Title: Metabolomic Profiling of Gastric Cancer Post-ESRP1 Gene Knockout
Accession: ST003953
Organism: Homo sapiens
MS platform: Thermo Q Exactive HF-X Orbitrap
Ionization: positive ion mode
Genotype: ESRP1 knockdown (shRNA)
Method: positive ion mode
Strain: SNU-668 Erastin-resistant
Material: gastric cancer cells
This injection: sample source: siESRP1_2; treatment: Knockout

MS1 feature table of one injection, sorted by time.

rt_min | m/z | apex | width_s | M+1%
3.95 | 132.1018 | 1.0e7 | 2 | -
3.95 | 82.0142 | 8.5e6 | 2 | -
3.95 | 198.1274 | 1.3e6 | 6 | -
3.95 | 763.3652 | 9.6e5 | 12 | -
3.96 | 102.0916 | 1.1e7 | 4 | -
3.96 | 100.0247 | 1.1e7 | 11 | -
3.96 | 374.2276 | 1.0e6 | 3 | -
3.97 | 103.1120 | 8.4e6 | 11 | -
3.97 | 303.1770 | 1.2e6 | 13 | -
3.98 | 74.0329 | 2.5e6 | 4 | -
3.98 | 948.2137 | 1.7e6 | 12 | -
3.98 | 94.0654 | 1.2e6 | 16 | -
3.98 | 114.0735 | 8.9e6 | 9 | -
3.98 | 88.1125 | 5.8e6 | 5 | -
3.98 | 637.5647 | 8.8e5 | 4 | -
3.99 | 735.9625 | 8.7e5 | 10 | -
4.00 | 736.3628 | 9.3e5 | 9 | -
4.01 | 100.0246 | 1.1e7 | 10 | -
4.01 | 132.1018 | 9.7e6 | 11 | -
4.02 | 95.0442 | 9.5e6 | 10 | -
4.02 | 91.0577 | 2.7e6 | 10 | -
4.03 | 74.0606 | 2.8e6 | 221 | -
4.04 | 125.9862 | 2.3e6 | 224 | -
4.05 | 302.2068 | 1.1e6 | 3 | -
4.05 | 495.0883 | 9.4e5 | 9 | -
4.06 | 74.0327 | 2.4e6 | 12 | -
4.06 | 172.1330 | 1.4e6 | 16 | -
4.07 | 88.0761 | 6.6e6 | 8 | -
4.08 | 593.9053 | 2.1e6 | 8 | -
4.08 | 84.0670 | 1.5e6 | 3 | -
4.09 | 114.0735 | 8.4e6 | 7 | -
4.09 | 289.1571 | 1.9e6 | 4 | -
4.09 | 594.1057 | 1.8e6 | 19 | -
4.09 | 594.3066 | 1.6e6 | 4 | -
4.09 | 84.0662 | 1.5e6 | 2 | -
4.09 | 742.3801 | 1.2e6 | 8 | -
4.09 | 360.2118 | 7.9e5 | 4 | -
4.10 | 85.1016 | 2.1e6 | 10 | -
4.10 | 140.0555 | 2.0e6 | 36 | -
4.10 | 279.1697 | 1.9e6 | 4 | 19
4.10 | 736.1621 | 8.3e5 | 9 | -
4.10 | 521.3170 | 8.2e5 | 2 | -
4.11 | 475.3245 | 1.4e7 | 4 | 24
4.11 | 82.0142 | 9.5e6 | 11 | -
4.11 | 238.1596 | 5.5e6 | 4 | 34
4.11 | 511.2885 | 3.2e6 | 4 | 32
4.11 | 538.3071 | 9.9e5 | 4 | -
4.11 | 504.0497 | 9.4e5 | 3 | -
4.12 | 498.4002 | 3.6e6 | 4 | 25
4.12 | 470.3691 | 2.3e6 | 4 | 29
4.12 | 491.2983 | 2.0e6 | 4 | 34
4.12 | 435.3319 | 1.9e6 | 4 | -
4.12 | 103.1120 | 8.5e6 | 8 | -
4.12 | 85.1016 | 2.2e6 | 9 | -
4.13 | 102.0916 | 1.1e7 | 3 | -
4.13 | 74.5311 | 3.3e6 | 47 | -
4.15 | 186.1122 | 9.9e5 | 4 | -
4.16 | 82.0142 | 9.9e6 | 2 | -
4.16 | 95.0442 | 9.3e6 | 7 | -
4.16 | 170.0628 | 1.0e6 | 6 | -
4.17 | 83.0860 | 5.2e6 | 86 | -
4.18 | 88.1125 | 6.4e6 | 12 | -
4.18 | 709.7926 | 1.3e6 | 4 | -
4.19 | 132.1019 | 8.3e6 | 9 | -
4.19 | 94.0654 | 1.2e6 | 7 | -
4.19 | 347.2031 | 1.8e6 | 9 | -
4.20 | 572.8129 | 1.6e6 | 3 | 49
4.20 | 325.2211 | 1.1e6 | 5 | -
4.20 | 828.4233 | 1.0e6 | 8 | -
4.21 | 709.9342 | 1.3e6 | 5 | -
4.21 | 710.0776 | 1.1e6 | 7 | -
4.22 | 95.0442 | 1.1e7 | 8 | -
4.22 | 82.0143 | 1.0e7 | 8 | -
4.22 | 74.0330 | 2.4e6 | 8 | -
4.22 | 83.5396 | 1.3e6 | 7 | -
4.22 | 323.2165 | 7.9e5 | 3 | -
4.23 | 102.0916 | 1.1e7 | 10 | -
4.23 | 103.1120 | 8.0e6 | 2 | -
4.23 | 828.0895 | 1.7e6 | 4 | -
4.23 | 827.9213 | 1.1e6 | 2 | 114
4.23 | 114.0735 | 9.2e6 | 2 | -
4.23 | 360.2120 | 3.3e6 | 3 | 18
4.23 | 201.1231 | 1.2e6 | 3 | -
4.23 | 104.0626 | 1.2e6 | 11 | -
4.24 | 791.9098 | 1.2e6 | 11 | 97
4.24 | 679.3523 | 8.4e5 | 13 | -
4.25 | 621.4426 | 9.0e5 | 7 | -
4.26 | 102.0222 | 2.0e6 | 85 | -
4.26 | 84.0960 | 1.8e6 | 3 | -
4.26 | 84.0676 | 1.7e6 | 4 | -
4.26 | 114.0735 | 9.4e6 | 6 | -
4.26 | 103.1120 | 8.4e6 | 3 | -
4.26 | 677.3505 | 1.1e6 | 3 | -
4.28 | 84.0669 | 2.2e6 | 12 | -
4.28 | 85.1016 | 2.0e6 | 3 | -
4.29 | 95.5459 | 1.3e6 | 14 | -
4.29 | 790.5754 | 8.0e5 | 9 | -
4.30 | 679.0658 | 1.4e6 | 8 | -
4.30 | 790.2424 | 1.2e6 | 6 | -
4.30 | 710.2204 | 1.1e6 | 9 | -
4.30 | 993.7071 | 8.8e5 | 7 | -
4.32 | 186.1122 | 2.5e6 | 4 | -
4.32 | 421.6569 | 9.2e5 | 4 | 45
4.32 | 770.8995 | 9.2e5 | 7 | -
4.33 | 100.0247 | 1.2e7 | 6 | -
4.34 | 103.1120 | 8.0e6 | 7 | -
4.34 | 88.1125 | 7.2e6 | 7 | -
4.34 | 74.0328 | 2.9e6 | 8 | -
4.34 | 646.4829 | 1.0e6 | 3 | -
4.34 | 679.2090 | 1.3e6 | 3 | -
4.34 | 792.0773 | 1.3e6 | 3 | -
4.34 | 281.2663 | 7.7e5 | 24 | -
4.35 | 677.4943 | 1.6e6 | 4 | -
4.36 | 114.0735 | 8.9e6 | 3 | -
4.36 | 678.9227 | 9.9e5 | 8 | -
4.36 | 592.8072 | 8.7e5 | 19 | 96
4.37 | 204.1226 | 1.8e6 | 4 | -
4.37 | 754.0628 | 1.2e6 | 4 | -
4.37 | 592.9330 | 1.1e6 | 2 | -
4.37 | 154.5762 | 7.6e5 | 2 | -
4.37 | 95.0442 | 1.1e7 | 4 | -
4.37 | 91.0577 | 2.5e6 | 27 | -
4.37 | 792.2434 | 1.5e6 | 6 | -
4.37 | 304.2112 | 1.0e6 | 3 | -
4.38 | 82.0143 | 9.9e6 | 6 | -
4.38 | 88.0761 | 6.5e6 | 17 | 8
4.38 | 130.0168 | 4.8e6 | 120 | -
4.38 | 790.4096 | 1.3e6 | 8 | -
4.39 | 948.0869 | 7.7e5 | 4 | -
4.40 | 566.0485 | 9.5e5 | 10 | -
4.41 | 83.0860 | 5.7e6 | 18 | -
4.41 | 593.0588 | 1.2e6 | 7 | -
4.41 | 102.0916 | 1.2e7 | 12 | -
4.41 | 95.0442 | 1.1e7 | 4 | -
4.41 | 83.0608 | 3.8e6 | 117 | -
4.42 | 74.0329 | 2.4e6 | 4 | -
4.42 | 565.7980 | 8.9e5 | 8 | -
4.43 | 646.7699 | 1.0e6 | 8 | -
4.43 | 565.9229 | 9.5e5 | 3 | -
4.43 | 646.9126 | 7.9e5 | 10 | -
4.46 | 360.2118 | 1.5e6 | 3 | -
4.46 | 224.0737 | 9.3e5 | 4 | -
4.47 | 280.2629 | 3.0e6 | 65 | -
4.47 | 754.2297 | 1.5e6 | 14 | -
4.47 | 754.5637 | 1.0e6 | 4 | -
4.47 | 754.3969 | 9.8e5 | 7 | -
4.47 | 904.8737 | 7.7e5 | 7 | -
4.48 | 745.7125 | 2.1e6 | 3 | 134
4.48 | 828.0901 | 1.2e6 | 2 | -
4.48 | 677.7806 | 1.1e6 | 6 | -
4.48 | 753.0363 | 7.9e5 | 2 | -
4.48 | 95.0442 | 1.3e7 | 5 | -
4.50 | 114.0735 | 9.0e6 | 8 | -
4.50 | 790.0748 | 1.0e6 | 9 | -
4.51 | 104.0624 | 1.4e6 | 3 | -
4.52 | 84.0668 | 2.1e6 | 4 | -
4.53 | 186.1487 | 2.2e6 | 3 | -
4.53 | 709.9337 | 9.7e5 | 8 | -
4.53 | 679.3518 | 8.6e5 | 11 | -
4.54 | 74.0328 | 3.2e6 | 6 | -
4.54 | 256.2629 | 1.9e6 | 68 | -
4.54 | 646.6264 | 1.1e6 | 4 | -
4.55 | 100.0247 | 1.2e7 | 7 | -
4.55 | 82.0143 | 1.1e7 | 12 | -
4.55 | 132.1019 | 7.5e6 | 11 | -
4.55 | 754.5623 | 9.3e5 | 5 | -
4.56 | 84.0961 | 2.2e6 | 2 | -
4.56 | 566.4261 | 1.9e6 | 4 | 42
4.57 | 238.1069 | 1.5e6 | 3 | -
4.57 | 593.1839 | 9.4e5 | 4 | -
4.58 | 114.0735 | 8.9e6 | 4 | 6
4.58 | 88.1125 | 8.1e6 | 15 | -
4.58 | 542.2894 | 7.9e5 | 4 | -
4.60 | 790.5761 | 1.0e6 | 7 | -
4.61 | 677.6367 | 9.0e5 | 7 | -
4.61 | 646.9125 | 8.3e5 | 2 | -
4.62 | 100.0247 | 1.1e7 | 2 | -
4.62 | 88.0761 | 6.5e6 | 24 | -
4.62 | 300.8029 | 8.3e5 | 2 | -
4.63 | 88.1125 | 8.3e6 | 3 | -
4.63 | 114.0735 | 8.1e6 | 3 | -
4.63 | 439.7159 | 1.4e6 | 3 | -
4.64 | 83.0860 | 5.1e6 | 4 | 7
4.64 | 84.0663 | 1.6e6 | 3 | -
4.64 | 542.0383 | 7.5e5 | 12 | -
4.65 | 84.0953 | 2.4e6 | 22 | -
4.65 | 792.5774 | 8.0e5 | 5 | -
4.65 | 646.4820 | 7.6e5 | 3 | -
4.66 | 114.0735 | 8.4e6 | 2 | -
4.66 | 309.1260 | 7.9e6 | 4 | 14
4.66 | 94.0489 | 8.2e5 | 5 | -
4.70 | 82.0143 | 1.3e7 | 8 | -
4.70 | 100.0246 | 1.2e7 | 6 | -
4.70 | 353.1157 | 2.5e6 | 7 | -
4.70 | 754.3967 | 9.1e5 | 4 | -
4.71 | 102.0916 | 1.3e7 | 4 | -
4.71 | 114.0735 | 8.7e6 | 15 | -
4.71 | 103.1120 | 8.4e6 | 21 | -
4.73 | 339.2369 | 4.2e6 | 15 | -
4.73 | 74.0328 | 3.9e6 | 20 | -
4.73 | 592.9330 | 9.1e5 | 7 | -
4.73 | 677.3505 | 8.7e5 | 4 | -
4.73 | 84.0670 | 2.5e6 | 7 | -
4.73 | 362.2220 | 8.9e5 | 14 | -
4.73 | 565.7980 | 8.4e5 | 12 | -
4.73 | 82.5235 | 8.1e5 | 5 | -
4.75 | 507.7738 | 7.6e5 | 7 | -
4.77 | 356.2634 | 5.4e6 | 14 | 18
4.77 | 361.2187 | 5.3e6 | 14 | -
4.77 | 559.3439 | 3.0e6 | 3 | 24
4.77 | 84.0958 | 2.4e6 | 5 | -
4.77 | 291.1603 | 1.4e6 | 3 | 48
4.77 | 103.0546 | 8.8e5 | 20 | -
4.78 | 132.1019 | 8.5e6 | 12 | -
4.78 | 340.2404 | 8.7e5 | 12 | -
4.79 | 204.1050 | 5.3e6 | 6 | 10
4.80 | 95.0493 | 7.9e5 | 28 | -
4.82 | 130.0167 | 4.7e6 | 5 | -
4.82 | 104.0624 | 1.4e6 | 3 | -
4.82 | 193.6542 | 9.4e5 | 12 | -
4.83 | 88.1125 | 9.8e6 | 7 | -
4.83 | 185.1144 | 1.6e6 | 6 | -
4.83 | 132.1018 | 8.0e6 | 3 | -
4.83 | 163.1326 | 3.0e6 | 6 | -
4.83 | 377.1926 | 1.0e6 | 14 | -
4.85 | 303.1725 | 4.5e6 | 4 | 21
4.85 | 646.4818 | 9.3e5 | 9 | -
4.86 | 100.0246 | 1.3e7 | 11 | -
4.86 | 790.4078 | 1.2e6 | 5 | -
4.86 | 111.0204 | 7.6e5 | 5 | -
4.87 | 147.0501 | 8.4e6 | 188 | -
4.87 | 88.0761 | 6.4e6 | 5 | -
4.87 | 91.0577 | 2.2e6 | 37 | -
4.87 | 677.3515 | 1.1e6 | 4 | -
4.87 | 167.0894 | 8.5e5 | 29 | -
4.87 | 140.0555 | 3.8e6 | 42 | -
4.88 | 88.1125 | 8.3e6 | 2 | -
4.90 | 82.0142 | 1.2e7 | 12 | -
4.90 | 125.0379 | 4.7e6 | 51 | -
4.91 | 405.2449 | 1.6e6 | 12 | 28
4.91 | 383.2630 | 9.4e5 | 8 | -
4.92 | 84.0668 | 2.5e6 | 8 | -
4.92 | 565.9225 | 7.5e5 | 3 | -
4.93 | 102.0916 | 1.3e7 | 15 | -
4.94 | 100.0246 | 1.2e7 | 3 | -
4.94 | 266.1954 | 2.1e6 | 3 | -
4.94 | 299.1483 | 1.1e6 | 3 | -
4.94 | 367.1228 | 9.8e5 | 3 | -
4.94 | 181.5758 | 9.0e5 | 4 | -
4.94 | 161.0626 | 7.9e5 | 3 | -
4.94 | 84.0959 | 2.5e6 | 7 | -
4.94 | 135.0803 | 1.5e6 | 6 | -
4.94 | 321.1301 | 8.3e5 | 3 | -
4.94 | 344.2058 | 8.2e5 | 3 | -
4.95 | 333.2008 | 1.5e6 | 3 | -
4.96 | 82.5405 | 8.8e5 | 7 | -
4.98 | 82.0142 | 1.3e7 | 2 | -
4.98 | 355.0622 | 1.6e6 | 4 | -
5.02 | 102.0916 | 1.2e7 | 8 | -
5.02 | 130.0168 | 5.1e6 | 18 | -
5.02 | 104.0625 | 1.4e6 | 12 | -
5.06 | 100.0246 | 1.3e7 | 7 | -
5.06 | 585.2523 | 1.2e6 | 2 | 66
5.07 | 82.0142 | 1.3e7 | 7 | 4
5.07 | 118.0350 | 1.5e6 | 138 | -
5.09 | 74.0328 | 4.1e6 | 12 | -
5.09 | 85.1016 | 2.5e6 | 49 | -
5.09 | 310.3096 | 8.9e5 | 35 | -
5.10 | 88.1125 | 1.0e7 | 13 | -
5.10 | 836.1636 | 7.9e5 | 4 | -
5.14 | 102.0916 | 1.3e7 | 4 | -
5.15 | 94.0652 | 1.1e6 | 5 | -
5.15 | 143.1065 | 8.4e5 | 12 | -
5.16 | 102.0918 | 1.2e7 | 4 | -
5.19 | 242.0574 | 1.3e6 | 3 | -
5.19 | 82.5236 | 8.5e5 | 8 | -
5.19 | 323.2166 | 2.7e6 | 3 | -
5.19 | 145.0344 | 1.9e6 | 179 | -
5.20 | 92.5415 | 9.4e5 | 19 | -
5.21 | 88.1125 | 1.1e7 | 4 | -
5.22 | 103.1120 | 8.4e6 | 31 | -
5.22 | 84.0671 | 2.6e6 | 3 | -
5.22 | 301.1404 | 9.8e5 | 5 | -
5.22 | 170.0745 | 7.8e5 | 20 | -
5.23 | 104.0610 | 2.8e6 | 14 | -
5.23 | 71.0296 | 2.6e6 | 98 | -
5.23 | 333.2008 | 8.5e5 | 3 | -
5.23 | 209.0806 | 7.6e5 | 26 | -
5.24 | 238.0891 | 5.8e6 | 3 | 12
5.24 | 130.0168 | 5.1e6 | 43 | -
5.24 | 146.0297 | 2.2e6 | 109 | -
5.24 | 101.0254 | 2.0e6 | 111 | -
5.24 | 186.0435 | 1.4e6 | 98 | -
5.25 | 280.1618 | 1.1e6 | 44 | -
5.26 | 171.1489 | 7.8e6 | 6 | 13
5.26 | 149.0477 | 1.5e6 | 153 | -
5.26 | 88.0761 | 6.7e6 | 28 | -
5.28 | 74.0328 | 4.6e6 | 12 | -
5.28 | 115.0116 | 1.5e6 | 78 | -
5.28 | 776.0786 | 1.2e6 | 3 | -
5.29 | 151.0412 | 8.7e5 | 7 | -
5.30 | 88.1125 | 1.2e7 | 7 | -
5.30 | 252.1075 | 1.2e6 | 3 | -
5.30 | 94.0291 | 1.0e6 | 4 | -
5.30 | 151.0008 | 7.8e5 | 7 | -
5.31 | 84.0672 | 2.6e6 | 4 | -
5.31 | 94.0653 | 1.2e6 | 3 | -
5.32 | 125.0379 | 6.1e6 | 26 | -
5.32 | 89.5453 | 8.5e5 | 36 | -
5.35 | 138.0273 | 4.9e6 | 51 | -
5.35 | 170.0229 | 9.4e5 | 7 | -
5.36 | 170.0628 | 1.8e6 | 5 | -
5.36 | 79.0421 | 7.9e5 | 45 | -
5.37 | 262.2371 | 1.3e7 | 3 | 15
5.37 | 103.1120 | 9.4e6 | 15 | -
5.37 | 102.0222 | 2.5e6 | 84 | -
5.37 | 200.1643 | 8.9e5 | 3 | -
5.37 | 94.0650 | 1.1e6 | 5 | -
5.37 | 170.0472 | 7.7e5 | 23 | -
5.38 | 397.2786 | 6.7e6 | 11 | 20
5.38 | 420.2639 | 2.3e6 | 12 | -
5.38 | 186.0609 | 1.4e6 | 50 | -
5.39 | 100.0246 | 1.3e7 | 19 | -
5.39 | 83.0860 | 6.1e6 | 46 | -
5.39 | 174.1851 | 1.4e6 | 4 | -
5.39 | 111.0393 | 7.9e5 | 8 | -
5.40 | 84.0959 | 2.5e6 | 4 | -
5.40 | 101.0451 | 1.4e6 | 36 | -
5.40 | 113.0762 | 8.8e5 | 10 | -
5.40 | 114.0735 | 7.9e6 | 23 | -
5.40 | 84.0674 | 2.5e6 | 4 | -
5.40 | 210.1278 | 1.6e6 | 10 | -
5.40 | 83.0478 | 8.3e5 | 20 | -
5.41 | 419.2605 | 1.0e7 | 12 | -
5.41 | 435.2344 | 2.3e6 | 9 | 22
5.41 | 194.1173 | 1.1e6 | 88 | -
5.42 | 104.0608 | 3.3e6 | 4 | -
5.42 | 92.0431 | 1.1e6 | 3 | -
5.43 | 306.2631 | 2.4e6 | 4 | 26
5.44 | 167.0126 | 2.0e6 | 132 | -
5.44 | 89.5072 | 8.3e5 | 52 | -
5.44 | 141.1133 | 9.0e5 | 38 | -
5.44 | 170.0572 | 8.4e5 | 5 | -
5.44 | 581.5640 | 8.2e5 | 6 | -
5.45 | 317.1886 | 7.6e6 | 3 | 18
5.46 | 329.0044 | 1.2e6 | 29 | -
5.46 | 119.9878 | 1.0e6 | 88 | -
5.47 | 88.1125 | 1.3e7 | 8 | -
5.47 | 231.9704 | 1.8e6 | 41 | -
5.47 | 200.9728 | 8.5e5 | 23 | -
5.47 | 233.9677 | 1.0e6 | 37 | -
5.48 | 218.9832 | 1.5e6 | 19 | -
5.48 | 148.0508 | 1.3e6 | 171 | -
5.48 | 108.0810 | 9.0e5 | 70 | -
5.48 | 463.2865 | 8.4e5 | 13 | -
5.49 | 72.0284 | 7.7e5 | 11 | -
5.50 | 136.0009 | 1.0e6 | 29 | -
5.50 | 97.9917 | 8.9e5 | 29 | -
5.50 | 105.0613 | 7.6e5 | 18 | -
5.51 | 102.0916 | 1.4e7 | 6 | -
5.52 | 104.5596 | 4.7e6 | 35 | -
5.52 | 151.0423 | 1.0e6 | 7 | -
5.53 | 275.1188 | 2.4e6 | 8 | -
5.53 | 207.1074 | 1.2e6 | 31 | -
5.54 | 88.1125 | 1.3e7 | 3 | -
5.54 | 472.3466 | 7.6e5 | 2 | -
5.55 | 251.0011 | 1.0e6 | 36 | -
5.55 | 853.7808 | 9.4e5 | 3 | -
5.55 | 180.0449 | 1.5e6 | 59 | -
5.55 | 95.0490 | 8.3e5 | 14 | -
5.55 | 82.5521 | 7.6e5 | 6 | -
5.56 | 100.0246 | 1.3e7 | 3 | -
5.56 | 103.1120 | 8.9e6 | 7 | -
5.56 | 82.5241 | 9.7e5 | 5 | -
5.56 | 160.5506 | 9.7e5 | 11 | -
5.57 | 83.0860 | 5.7e6 | 8 | -
5.57 | 190.0742 | 1.2e6 | 35 | -
5.57 | 151.0280 | 9.8e5 | 6 | -
5.57 | 82.5234 | 9.2e5 | 9 | -
5.57 | 203.1296 | 9.1e5 | 13 | -
5.57 | 111.5495 | 7.9e5 | 4 | -
5.59 | 84.0784 | 2.5e6 | 11 | -
5.59 | 596.2525 | 1.1e6 | 3 | -
5.59 | 245.1355 | 1.1e6 | 33 | -
5.59 | 122.0965 | 9.3e5 | 8 | -
5.59 | 82.5345 | 8.5e5 | 8 | -
5.60 | 104.0611 | 3.4e6 | 11 | -
5.60 | 84.0668 | 2.8e6 | 8 | -
5.60 | 190.0975 | 2.2e6 | 61 | -
5.60 | 83.0362 | 1.4e6 | 19 | -
5.60 | 94.0285 | 1.3e6 | 13 | -
5.60 | 94.0419 | 1.2e6 | 13 | -
5.61 | 612.2664 | 4.0e6 | 3 | 78
5.61 | 623.2514 | 1.7e6 | 3 | 63
5.61 | 170.0573 | 9.8e5 | 18 | -
5.61 | 161.0379 | 8.3e5 | 35 | -
5.62 | 127.1118 | 1.3e6 | 12 | -
5.62 | 143.0483 | 9.6e5 | 13 | -
5.62 | 262.0311 | 9.0e5 | 27 | -
5.62 | 170.0745 | 9.2e5 | 15 | -
